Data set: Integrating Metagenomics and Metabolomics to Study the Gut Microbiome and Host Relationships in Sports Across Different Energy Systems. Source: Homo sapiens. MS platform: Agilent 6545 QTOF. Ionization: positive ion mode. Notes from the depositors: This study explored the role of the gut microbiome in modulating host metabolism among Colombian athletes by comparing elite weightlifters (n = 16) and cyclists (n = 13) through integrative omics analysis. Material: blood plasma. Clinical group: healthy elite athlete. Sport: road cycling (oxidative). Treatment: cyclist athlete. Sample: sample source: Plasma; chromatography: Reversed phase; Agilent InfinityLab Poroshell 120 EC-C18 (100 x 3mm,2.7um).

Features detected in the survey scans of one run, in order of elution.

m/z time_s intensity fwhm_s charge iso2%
577.245 638 2.2e3 4 - -
839.325 638 2.0e3 4 - -
599.232 638 1.6e3 6 - -
562.300 638 1.5e3 5 - -
565.249 638 1.4e3 4 - -
642.174 638 1.3e3 3 - -
861.311 638 1.2e3 6 - -
682.256 638 1.2e3 6 - -
585.268 639 6.1e3 4 1 -
299.139 639 5.9e3 5 - -
584.263 639 4.8e3 4 - -
504.306 639 2.8e3 5 - -
125.000 639 1.9e3 5 - -
361.274 639 1.7e3 6 - -
584.289 639 1.4e3 4 - -
223.064 640 5.7e3 4 - -
281.052 640 2.7e3 5 - -
225.044 640 2.3e3 6 - -
211.170 640 1.2e3 5 - -
75.946 641 4.9e3 97 - -
544.341 643 5.1e3 4 1 -
422.327 643 2.1e3 5 - -
282.280 643 1.5e3 5 - -
299.307 643 1.4e3 4 - -
93.956 644 1.2e3 53 - -
107.049 645 4.1e3 5 - -
286.311 645 1.6e3 4 - -
314.306 646 7.7e3 5 1 -
296.296 646 4.2e3 4 - -
412.322 646 2.9e3 5 1 -
257.227 647 1.8e3 4 - -
224.129 649 3.7e3 43 - -
418.307 649 2.9e3 4 - -
579.293 651 8.5e3 5 1 -
269.118 651 4.7e3 5 - -
277.216 651 1.6e3 8 - -
295.227 652 4.7e3 5 - -
409.220 652 2.5e3 3 - -
526.293 653 7.0e3 6 1 -
385.274 653 3.1e3 4 - -
677.216 653 2.5e3 5 - -
200.201 653 1.8e3 6 - -
242.284 653 1.5e3 9 - -
609.229 654 5.0e3 5 1 34
483.249 654 4.9e3 5 - -
574.259 654 4.6e3 5 - -
258.110 654 4.2e3 5 - -
547.300 654 4.0e3 4 2 -
687.244 654 3.4e3 4 - -
539.312 654 2.9e3 4 - -
658.292 654 2.7e3 5 1 -
865.342 654 2.7e3 5 1 -
240.099 654 2.7e3 5 - -
166.063 654 2.5e3 5 - -
829.317 654 2.5e3 5 1 -
642.247 654 2.3e3 6 - -
622.265 654 2.3e3 5 1 52
630.296 654 2.1e3 6 - -
612.233 654 2.0e3 4 - -
640.286 654 2.0e3 6 1 -
588.314 654 1.9e3 4 - -
557.785 654 1.8e3 5 - -
615.262 654 1.4e3 6 - -
589.318 654 1.4e3 4 - -
319.193 654 1.4e3 6 - -
923.103 654 1.2e3 10 - -
536.284 655 2.0e3 4 - -
625.243 655 1.6e3 5 - -
524.294 656 3.0e3 4 - -
581.241 656 2.7e3 3 - -
643.283 656 2.0e3 6 - -
386.327 656 1.5e3 12 - -
606.297 656 1.4e3 5 - -
1085.653 656 1.4e3 4 - -
571.214 656 1.3e3 4 - -
582.295 657 6.9e3 4 - -
590.322 657 5.1e3 4 - -
586.309 657 4.5e3 4 1 -
643.258 657 4.1e3 6 1 -
598.260 657 1.7e3 4 - -
666.245 657 1.5e3 4 - -
633.229 658 2.8e3 4 - -
682.290 658 2.2e3 4 - -
635.228 658 1.7e3 4 - -
135.044 659 5.3e3 12 - -
140.069 660 1.3e3 8 - -
293.176 662 3.8e3 4 - -
158.154 662 1.4e3 13 - -
100.957 663 3.2e3 24 - -
279.232 663 1.3e3 9 - -
460.283 664 7.9e3 4 - -
306.280 664 4.3e3 4 - -
385.274 664 4.2e3 7 - -
224.128 664 3.9e3 7 - -
548.275 664 3.5e3 4 - -
1003.580 664 3.4e3 4 - -
577.211 664 3.3e3 4 - -
534.213 664 2.2e3 4 - -
263.237 664 1.6e3 10 - -
804.554 665 4.1e3 5 1 -
338.343 665 3.5e3 11 - -
823.294 665 2.0e3 4 - -
781.559 665 1.9e3 4 - -
590.321 666 7.9e3 5 1 -
256.300 666 2.8e3 5 - -
484.283 666 1.8e3 4 - -
302.215 666 1.8e3 13 - -
742.577 666 1.5e3 6 - -
759.629 666 1.3e3 10 - -
997.627 667 7.0e3 4 1 -
1083.640 667 4.7e3 6 1 -
483.249 667 4.0e3 9 - -
606.297 667 1.9e3 6 - -
801.983 667 1.7e3 6 - -
622.264 667 1.4e3 6 - -
258.111 668 8.5e3 6 - -
806.464 668 8.4e3 4 2 -
623.440 668 8.4e3 4 1 -
562.309 668 8.1e3 7 1 -
574.260 668 6.8e3 6 1 75
531.325 668 5.8e3 5 - -
532.322 668 5.8e3 5 2 -
281.296 668 5.6e3 5 - -
799.481 668 4.6e3 3 - -
865.342 668 4.5e3 8 1 -
790.991 668 4.4e3 4 - -
240.100 668 3.9e3 5 - -
1069.632 668 3.6e3 4 1 -
166.062 668 3.1e3 4 - -
637.419 668 3.1e3 7 1 -
1062.154 668 2.3e3 4 - -
591.262 668 2.2e3 6 1 -
578.256 668 2.1e3 6 - -
312.029 668 2.1e3 4 - -
817.957 668 2.1e3 5 - -
364.186 668 1.8e3 5 - -
521.137 668 1.6e3 7 - -
818.964 669 7.1e3 5 1 50
820.467 669 4.8e3 5 2 -
615.263 669 2.5e3 7 1 65
810.979 669 2.3e3 4 2 -
1093.132 669 2.2e3 4 - -
557.787 669 1.3e3 6 - -
1090.130 670 8.4e3 5 2 -
184.099 670 7.5e3 7 - -
1074.657 670 7.4e3 5 2 -
803.986 670 6.3e3 4 2 -
558.796 670 5.6e3 4 1 -
526.331 670 5.2e3 6 1 -
818.462 670 4.0e3 5 - -
551.314 670 2.5e3 4 2 -
570.795 670 2.4e3 5 - -
802.990 670 2.2e3 5 2 -
830.464 670 2.1e3 6 2 -
559.340 670 1.4e3 5 - -
1083.146 670 1.3e3 4 - -
842.460 670 1.3e3 5 - -
643.258 671 5.9e3 5 1 -
586.309 671 5.4e3 4 1 48
815.988 671 4.0e3 4 2 -
507.249 671 2.7e3 4 - -
598.259 671 2.6e3 4 1 81
604.293 671 2.6e3 7 - -
889.342 671 1.9e3 4 - -
621.263 671 1.4e3 7 - -
572.300 671 1.3e3 5 - -
602.258 671 1.2e3 8 - -
687.245 672 2.8e3 5 1 -
630.296 672 2.7e3 5 - -
633.230 672 2.4e3 4 - -
654.298 672 2.0e3 3 - -
625.244 672 1.8e3 4 - -
820.525 672 1.6e3 15 - -
923.104 672 1.4e3 7 - -
711.243 672 1.4e3 3 - -
658.292 673 3.8e3 4 1 -
609.231 673 3.4e3 5 1 53
805.556 673 2.8e3 5 - -
677.216 673 1.8e3 5 - -
667.187 673 1.5e3 5 - -
496.341 674 8.6e3 5 - -
512.352 674 2.1e3 4 - -
133.065 674 1.2e3 7 - -
165.055 674 1.2e3 11 - -
194.118 675 4.3e3 30 1 -
70.942 675 1.6e3 23 - -
242.285 675 4.0e3 5 - -
224.128 675 3.9e3 13 - -
133.101 675 3.7e3 5 - -
73.945 675 3.4e3 14 - -
128.951 675 1.8e3 15 - -
121.101 675 1.4e3 20 - -
149.060 675 1.2e3 10 - -
107.086 675 1.2e3 11 - -
315.196 676 8.4e3 6 - -
105.070 676 2.6e3 6 - -
468.346 676 2.0e3 5 - -
189.091 676 1.8e3 5 - -
141.113 676 1.7e3 5 - -
786.653 677 1.4e3 25 - -
93.984 677 1.3e3 6 - -
478.293 678 5.9e3 5 1 -
119.086 678 2.4e3 8 - -
530.321 680 3.4e3 8 - -
687.246 680 1.9e3 3 - -
663.246 681 3.0e3 7 - -
558.296 681 2.6e3 5 - -
619.255 681 2.6e3 7 - -
546.293 681 1.6e3 6 - -
544.384 681 1.6e3 9 - -
524.300 682 4.8e3 4 2 -
613.421 682 3.9e3 5 - -
1039.669 682 3.6e3 5 - -
564.315 682 3.3e3 6 1 76
579.262 682 3.1e3 7 - -
525.300 682 2.9e3 5 - -
588.234 682 1.7e3 7 - -
830.499 682 1.4e3 5 - -
84.937 682 1.3e3 11 - -
538.310 683 7.8e3 6 1 23
1074.595 683 7.8e3 4 1 -
770.465 683 7.2e3 4 - -
523.299 683 6.6e3 4 2 -
459.248 683 6.2e3 6 1 -
771.468 683 6.0e3 4 2 -
522.797 683 5.7e3 4 1 46
1029.629 683 5.5e3 4 1 -
166.063 683 5.2e3 4 - -
1035.638 683 5.1e3 4 1 -
258.111 683 5.0e3 4 - -
240.099 683 4.9e3 5 - -
754.991 683 4.7e3 4 2 -
598.265 683 4.3e3 6 1 50
515.314 683 3.9e3 4 2 -
803.979 683 3.6e3 4 2 -
580.293 683 3.5e3 6 1 -
841.343 683 3.4e3 6 1 -
762.979 683 2.8e3 4 2 -
1091.600 683 2.6e3 4 - -
591.263 683 2.4e3 5 1 50
185.102 683 2.4e3 4 - -
830.555 683 2.1e3 5 1 -
277.216 683 2.0e3 8 - -
533.786 683 1.9e3 5 - -
823.333 683 1.8e3 4 - -
1033.643 683 1.4e3 4 - -
567.262 683 1.4e3 4 - -
550.260 683 1.3e3 4 - -
482.284 683 1.2e3 5 - -
783.336 683 1.2e3 5 - -
618.249 684 2.6e3 8 - -
578.256 684 2.0e3 7 - -
805.319 684 2.0e3 9 - -
585.229 685 5.7e3 7 1 31
804.552 685 4.7e3 21 - -
809.589 685 4.4e3 23 - -
780.554 685 3.4e3 28 - -
634.291 685 3.0e3 8 1 -
606.295 685 2.5e3 7 - -
555.292 685 2.4e3 5 - -
616.286 685 1.8e3 7 - -
1041.687 685 1.6e3 4 - -
653.217 685 1.4e3 8 - -
568.338 686 7.3e3 5 1 -
437.375 686 2.7e3 4 - -
506.361 686 1.9e3 4 - -
372.312 686 1.8e3 4 - -
459.356 686 1.4e3 3 - -
635.245 686 1.3e3 4 - -
88.932 687 2.9e3 7 - -
806.569 687 2.5e3 30 1 -
117.935 687 1.8e3 19 - -
410.129 687 1.3e3 7 - -
759.627 688 1.6e3 5 - -
669.272 688 1.3e3 4 - -
95.086 688 1.3e3 25 - -
132.102 688 1.2e3 11 - -
592.338 689 6.1e3 5 1 -
338.343 689 5.2e3 13 - -
605.309 689 2.4e3 5 1 -
114.091 689 1.3e3 8 - -
357.149 690 1.6e3 9 - -
179.143 691 3.2e3 4 - -
77.941 691 2.5e3 29 - -
239.165 691 2.4e3 4 - -
209.154 691 1.8e3 5 - -
346.009 691 1.7e3 8 - -
256.301 691 1.5e3 7 - -
689.560 691 1.5e3 18 - -
212.238 691 1.3e3 7 - -
315.197 691 1.3e3 9 - -
135.117 691 1.3e3 14 - -
100.957 692 3.2e3 20 - -
119.086 692 2.5e3 9 - -
339.346 692 1.3e3 10 - -
451.156 692 1.2e3 17 - -
75.946 693 6.6e3 14 - -
211.134 694 5.1e3 4 - -
222.112 694 1.5e3 6 - -
742.575 694 1.5e3 22 1 -
267.195 694 1.4e3 4 - -
107.086 694 1.3e3 9 - -
179.107 694 1.3e3 4 - -
155.070 694 1.2e3 4 - -
476.276 695 6.3e3 4 - -
436.283 695 5.5e3 4 1 -
191.086 695 4.0e3 4 - -
510.213 695 3.7e3 4 - -
282.280 695 2.9e3 4 - -
77.039 696 1.8e3 8 - -
363.290 696 1.7e3 4 - -
279.232 696 1.2e3 7 - -
249.186 697 8.0e3 5 - -
585.230 697 4.8e3 7 - -
1081.568 697 4.1e3 3 - -
1017.639 698 7.8e3 7 - -
613.420 698 3.7e3 7 1 -
554.257 698 2.5e3 6 - -
1081.636 698 1.7e3 7 - -
842.347 698 1.5e3 8 - -
999.646 698 1.3e3 6 - -
599.441 699 7.9e3 6 - -
507.325 699 7.2e3 6 2 -
508.325 699 6.8e3 4 2 -
591.264 699 3.3e3 8 1 -
314.030 699 3.2e3 6 - -
567.262 699 2.9e3 10 - -
756.034 699 2.4e3 6 - -
897.692 699 2.1e3 4 - -
403.361 699 2.1e3 9 - -
267.648 699 1.8e3 6 - -
256.024 699 1.5e3 6 - -
515.314 700 8.5e3 6 2 -
762.981 700 6.9e3 6 2 -
166.063 700 6.5e3 5 - -
1010.645 700 6.1e3 6 2 -
1043.137 700 5.0e3 5 1 70
312.030 700 4.1e3 6 - -
1020.693 700 2.6e3 5 - -
240.099 700 2.3e3 9 - -
540.308 700 2.3e3 10 1 -
550.260 700 2.2e3 8 1 -
1046.638 700 2.2e3 5 - -
352.185 700 2.0e3 7 - -
185.092 700 1.6e3 4 - -
497.042 700 1.5e3 4 - -
419.257 700 1.3e3 4 - -
1044.637 701 7.2e3 5 - -
1091.600 701 4.2e3 6 1 -
754.992 701 4.2e3 7 2 -
450.359 701 3.6e3 5 - -
1014.156 701 3.5e3 6 1 -
1091.704 701 3.0e3 4 - -
795.974 701 2.5e3 4 2 -
1094.603 701 2.4e3 6 1 38
497.063 701 1.6e3 4 - -
140.544 701 1.5e3 4 - -
780.995 701 1.3e3 8 2 -
549.307 701 1.3e3 7 - -
280.080 701 1.3e3 4 - -
316.026 701 1.2e3 6 - -
568.338 702 6.0e3 10 1 -
1063.672 702 5.5e3 5 1 -
1074.597 702 4.9e3 5 1 36
841.342 702 4.4e3 8 - -
975.643 702 3.9e3 4 - -
1027.664 702 3.8e3 4 2 -
552.260 702 3.8e3 7 - -
480.337 702 3.0e3 8 - -
781.957 702 2.7e3 4 2 -
1042.590 702 2.2e3 7 - -
593.264 702 1.3e3 10 - -
402.358 703 6.5e3 11 - -
1035.640 703 6.5e3 5 1 -
459.249 703 6.1e3 10 - -
598.266 703 5.3e3 9 1 34
765.985 703 2.5e3 3 2 -
533.788 703 2.1e3 6 1 -
688.327 703 1.8e3 4 - -
475.223 703 1.6e3 8 - -
830.497 703 1.4e3 6 - -
581.297 703 1.4e3 12 - -
585.229 704 5.2e3 5 - -
618.248 704 3.6e3 5 1 24
663.245 704 3.1e3 5 - -
341.269 704 2.7e3 4 - -
601.245 704 2.5e3 4 - -
579.262 704 2.3e3 8 - -
643.187 704 1.9e3 8 - -
104.135 704 1.8e3 5 - -
634.294 705 3.7e3 7 1 -
653.216 705 3.1e3 4 - -
606.298 705 2.8e3 7 - -
616.283 705 2.4e3 4 - -
587.228 705 2.1e3 5 - -
704.517 706 1.9e3 12 - -
748.542 706 1.5e3 10 - -
1041.650 707 4.0e3 4 - -
485.264 707 3.2e3 4 - -
1068.669 707 2.6e3 4 - -
